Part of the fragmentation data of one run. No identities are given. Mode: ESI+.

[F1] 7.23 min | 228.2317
| m/z | rel. int. |
|---|---|
| 228.2334 | 100 |
| 203.1003 | 7 |
| 168.9808 | 4 |
| 133.1051 | 4 |
| 144.0607 | 4 |
| 116.9658 | 4 |
| 222.1531 | 4 |
| 153.1265 | 4 |
| 223.1457 | 4 |
| 152.0954 | 3 |
| 213.1491 | 3 |
| 222.0035 | 3 |
| 210.2168 | 3 |
| 212.1376 | 3 |
| 83.0804 | 3 |
| 210.1892 | 3 |
| 157.1012 | 3 |
| 172.0735 | 3 |

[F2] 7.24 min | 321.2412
| m/z | rel. int. |
|---|---|
| 321.2391 | 100 |
| 319.2372 | 17 |
| 137.0565 | 12 |
| 113.0557 | 10 |
| 83.0874 | 10 |
| 188.1108 | 8 |
| 191.1452 | 8 |
| 306.0692 | 8 |
| 94.0444 | 7 |
| 207.0518 | 7 |
| 223.1733 | 7 |
| 205.1596 | 6 |
| 156.0926 | 6 |
| 234.9051 | 6 |
| 263.2424 | 6 |
| 135.1210 | 5 |
| 199.1654 | 5 |
| 220.1834 | 5 |

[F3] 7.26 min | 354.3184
| m/z | rel. int. |
|---|---|
| 331.3029 | 100 |
| 354.3191 | 57 |
| 332.3065 | 26 |
| 313.2945 | 18 |
| 75.0267 | 10 |
| 131.0892 | 9 |
| 349.3132 | 9 |
| 147.0839 | 7 |
| 77.0061 | 6 |
| 314.2943 | 6 |
| 95.0167 | 6 |
| 333.3034 | 5 |
| 117.0707 | 5 |
| 79.0209 | 4 |
| 295.2774 | 4 |
| 99.0634 | 4 |
| 350.3188 | 3 |
| 93.0348 | 3 |

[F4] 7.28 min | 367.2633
| m/z | rel. int. |
|---|---|
| 367.2643 | 100 |
| 287.2753 | 16 |
| 359.2961 | 16 |
| 135.1186 | 12 |
| 165.8424 | 12 |
| 218.1214 | 12 |
| 266.9655 | 12 |
| 305.2984 | 11 |
| 290.2585 | 11 |
| 107.0856 | 11 |
| 327.2851 | 11 |
| 342.6815 | 11 |
| 337.2514 | 10 |
| 119.0109 | 9 |
| 307.2828 | 9 |
| 350.2443 | 9 |
| 81.0685 | 9 |
| 95.0823 | 9 |

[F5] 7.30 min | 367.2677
| m/z | rel. int. |
|---|---|
| 367.2636 | 100 |
| 365.1067 | 13 |
| 335.2558 | 12 |
| 344.2649 | 10 |
| 95.0847 | 8 |
| 327.2633 | 7 |
| 347.0649 | 7 |
| 81.0717 | 6 |
| 188.1319 | 6 |
| 344.7634 | 6 |
| 327.7660 | 6 |
| 365.2392 | 6 |
| 219.2243 | 5 |
| 259.0812 | 5 |
| 125.0182 | 5 |
| 168.1246 | 5 |
| 297.7395 | 5 |
| 336.8898 | 5 |

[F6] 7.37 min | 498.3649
| m/z | rel. int. |
|---|---|
| 283.2635 | 100 |
| 284.2665 | 33 |
| 133.0840 | 15 |
| 479.3925 | 13 |
| 87.0453 | 8 |
| 277.0969 | 7 |
| 496.4172 | 7 |
| 496.3339 | 6 |
| 131.0716 | 6 |
| 247.0152 | 6 |
| 221.1391 | 6 |
| 359.2827 | 6 |
| 109.1023 | 6 |
| 475.3984 | 5 |
| 223.1239 | 5 |
| 239.2375 | 5 |
| 123.1138 | 5 |
| 469.2418 | 4 |

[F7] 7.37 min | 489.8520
| m/z | rel. int. |
|---|---|
| 283.2623 | 100 |
| 133.0878 | 23 |
| 284.2683 | 21 |
| 411.3123 | 10 |
| 171.0139 | 9 |
| 488.3475 | 9 |
| 177.1140 | 8 |
| 433.2933 | 8 |
| 479.9171 | 8 |
| 107.0522 | 7 |
| 355.2669 | 7 |
| 488.3152 | 7 |
| 214.9944 | 7 |
| 221.1272 | 7 |
| 239.2382 | 7 |
| 255.2303 | 7 |
| 373.2726 | 7 |
| 91.0576 | 6 |

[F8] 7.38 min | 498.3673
| m/z | rel. int. |
|---|---|
| 283.2635 | 100 |
| 284.2648 | 17 |
| 89.0601 | 9 |
| 359.2824 | 8 |
| 133.0874 | 8 |
| 496.3324 | 6 |
| 354.2850 | 6 |
| 373.2122 | 6 |
| 139.0069 | 6 |
| 223.1239 | 6 |
| 219.2091 | 5 |
| 239.2344 | 5 |
| 243.0563 | 5 |
| 495.3313 | 5 |
| 255.2303 | 5 |
| 173.1344 | 4 |
| 498.3716 | 4 |
| 441.2922 | 4 |

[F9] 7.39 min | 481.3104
| m/z | rel. int. |
|---|---|
| 481.3079 | 100 |
| 283.2631 | 77 |
| 284.2686 | 20 |
| 133.0885 | 16 |
| 89.0622 | 15 |
| 478.8009 | 14 |
| 478.2975 | 11 |
| 479.3116 | 11 |
| 239.2383 | 7 |
| 221.1340 | 6 |
| 478.9749 | 6 |
| 262.1302 | 5 |
| 177.1129 | 5 |
| 94.0633 | 5 |
| 192.9768 | 5 |
| 102.0336 | 5 |
| 464.3584 | 5 |
| 324.2146 | 4 |

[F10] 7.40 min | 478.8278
| m/z | rel. int. |
|---|---|
| 283.2632 | 100 |
| 284.2682 | 19 |
| 155.0954 | 16 |
| 89.0589 | 12 |
| 306.1613 | 11 |
| 239.2318 | 9 |
| 463.3862 | 8 |
| 269.2445 | 8 |
| 335.2596 | 8 |
| 368.2305 | 7 |
| 346.2302 | 7 |
| 311.2020 | 7 |
| 233.0747 | 7 |
| 408.7785 | 7 |
| 240.1132 | 7 |
| 284.1859 | 7 |
| 223.0702 | 6 |
| 228.1366 | 6 |

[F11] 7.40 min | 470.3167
| m/z | rel. int. |
|---|---|
| 283.2622 | 100 |
| 470.3136 | 37 |
| 467.3627 | 28 |
| 284.2603 | 23 |
| 171.0138 | 18 |
| 397.2608 | 18 |
| 433.2970 | 18 |
| 89.0593 | 14 |
| 133.0841 | 14 |
| 151.1458 | 12 |
| 402.7751 | 10 |
| 212.9500 | 10 |
| 462.2038 | 9 |
| 152.9987 | 9 |
| 205.1590 | 9 |
| 196.9751 | 9 |
| 350.2121 | 9 |
| 467.2986 | 9 |

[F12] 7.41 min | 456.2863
| m/z | rel. int. |
|---|---|
| 456.2800 | 100 |
| 283.2622 | 75 |
| 121.0142 | 23 |
| 171.0158 | 23 |
| 133.0875 | 22 |
| 174.0757 | 18 |
| 218.1011 | 13 |
| 83.0874 | 12 |
| 155.0987 | 12 |
| 205.0907 | 11 |
| 207.0585 | 10 |
| 280.1804 | 10 |
| 116.9865 | 9 |
| 291.1688 | 9 |
| 391.3071 | 9 |
| 341.2755 | 9 |
| 155.0161 | 8 |
| 284.2606 | 8 |

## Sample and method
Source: Homo sapiens
MS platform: maXis impact HD
Sample: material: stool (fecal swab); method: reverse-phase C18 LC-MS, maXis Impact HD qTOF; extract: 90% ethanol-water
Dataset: American Gut Phase 1 - Metabolomics
